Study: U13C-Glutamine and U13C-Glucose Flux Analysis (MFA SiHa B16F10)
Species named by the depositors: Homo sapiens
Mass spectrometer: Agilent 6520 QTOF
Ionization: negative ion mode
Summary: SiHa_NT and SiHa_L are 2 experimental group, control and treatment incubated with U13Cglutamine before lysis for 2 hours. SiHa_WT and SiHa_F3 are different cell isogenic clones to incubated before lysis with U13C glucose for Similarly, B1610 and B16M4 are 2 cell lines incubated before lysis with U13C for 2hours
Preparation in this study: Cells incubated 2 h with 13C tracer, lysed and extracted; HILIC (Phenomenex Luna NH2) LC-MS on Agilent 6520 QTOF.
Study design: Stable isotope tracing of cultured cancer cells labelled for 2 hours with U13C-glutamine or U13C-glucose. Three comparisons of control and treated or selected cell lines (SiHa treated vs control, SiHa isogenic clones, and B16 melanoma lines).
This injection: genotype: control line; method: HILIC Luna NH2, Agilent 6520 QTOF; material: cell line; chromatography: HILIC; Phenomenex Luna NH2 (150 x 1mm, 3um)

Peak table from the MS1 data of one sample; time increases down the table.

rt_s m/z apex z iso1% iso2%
721 763.941 1.0e3 - - -
722 705.987 1.8e3 - - -
722 982.991 1.6e3 - - -
722 610.953 1.4e3 - - -
722 267.025 1.1e3 - - -
722 431.029 1.0e3 - - -
722 518.965 1.0e3 - - -
723 522.941 2.9e3 - - -
723 407.158 1.6e3 - - -
723 347.018 1.1e3 - - -
724 409.049 2.4e3 - - -
724 654.912 1.1e3 - - -
724 248.053 1.1e3 - - -
725 820.996 2.6e3 - - -
725 528.957 1.4e3 - - -
725 870.835 1.2e3 - - -
725 463.279 1.1e3 - - -
726 336.963 1.2e3 - - -
726 251.063 1.1e3 - - -
726 697.974 1.0e3 - - -
728 550.944 2.3e3 - - -
728 211.073 1.3e3 - - -
728 648.906 1.1e3 - - -
728 462.922 1.1e3 - - -
729 628.894 2.2e3 - - -
729 796.942 1.5e3 - - -
730 692.955 2.2e3 - - -
730 330.994 1.8e3 - - -
730 466.955 1.3e3 - - -
731 820.981 2.0e3 - - -
731 706.866 1.2e3 - - -
732 650.881 2.2e3 - - -
733 632.940 2.2e3 - - -
733 705.976 1.4e3 - - -
734 638.942 2.1e3 - - -
734 572.915 1.4e3 - - -
735 814.885 1.2e3 - - -
735 336.957 1.2e3 - - -
735 630.930 1.1e3 - - -
736 956.971 2.1e3 - - -
736 320.972 1.5e3 - - -
736 1001.909 1.1e3 - - -
737 289.068 1.2e3 - - -
737 802.939 1.1e3 - - -
738 451.983 1.4e3 - - -
738 692.941 1.2e3 - - -
738 152.033 1.0e3 - - -
739 544.917 2.1e3 - - -
739 792.893 1.9e3 - - -
739 568.886 1.4e3 1 52 73
739 152.030 1.3e3 - - -
739 170.054 1.2e3 - - -
739 844.945 1.2e3 - - -
740 628.890 1.9e3 - - -
740 540.909 1.5e3 - - -
740 546.902 1.2e3 - - -
740 634.919 1.2e3 - - -
741 550.939 1.8e3 - - -
741 443.117 1.4e3 - - -
741 657.983 1.0e3 - - -
742 165.041 2.9e3 - - -
742 329.987 2.4e3 - - -
742 715.032 1.4e3 - - -
742 384.952 1.3e3 - - -
742 570.878 1.1e3 - - -
742 714.942 1.1e3 - - -
743 177.985 1.9e3 - - -
743 652.864 1.8e3 - - -
743 446.959 1.3e3 - - -
743 607.079 1.1e3 - - -
744 221.053 3.4e3 - - -
744 337.110 2.0e3 - - -
744 720.943 1.5e3 - - -
744 419.112 1.5e3 - - -
744 466.950 1.3e3 - - -
744 523.094 1.1e3 - - -
744 215.034 1.1e3 - - -
745 380.928 1.1e3 - - -
745 314.965 1.1e3 - - -
746 525.074 1.1e3 - - -
747 441.127 3.4e3 1 35 -
747 628.885 2.0e3 1 52 -
747 705.990 1.7e3 - - -
747 806.986 1.5e3 - - -
747 211.078 1.4e3 - - -
747 289.065 1.1e3 - - -
748 462.927 1.4e3 - - -
748 674.845 1.2e3 - - -
749 501.111 1.2e3 - - -
750 443.127 1.5e3 - - -
750 446.953 1.2e3 - - -
751 183.005 1.8e3 - - -
752 556.942 2.6e3 - - -
752 422.997 2.1e3 - - -
752 598.854 1.1e3 - - -
753 201.068 1.5e3 - - -
753 704.888 1.1e3 - - -
754 99.006 2.5e3 - - -
754 283.264 1.9e3 - - -
754 359.096 1.5e3 - - -
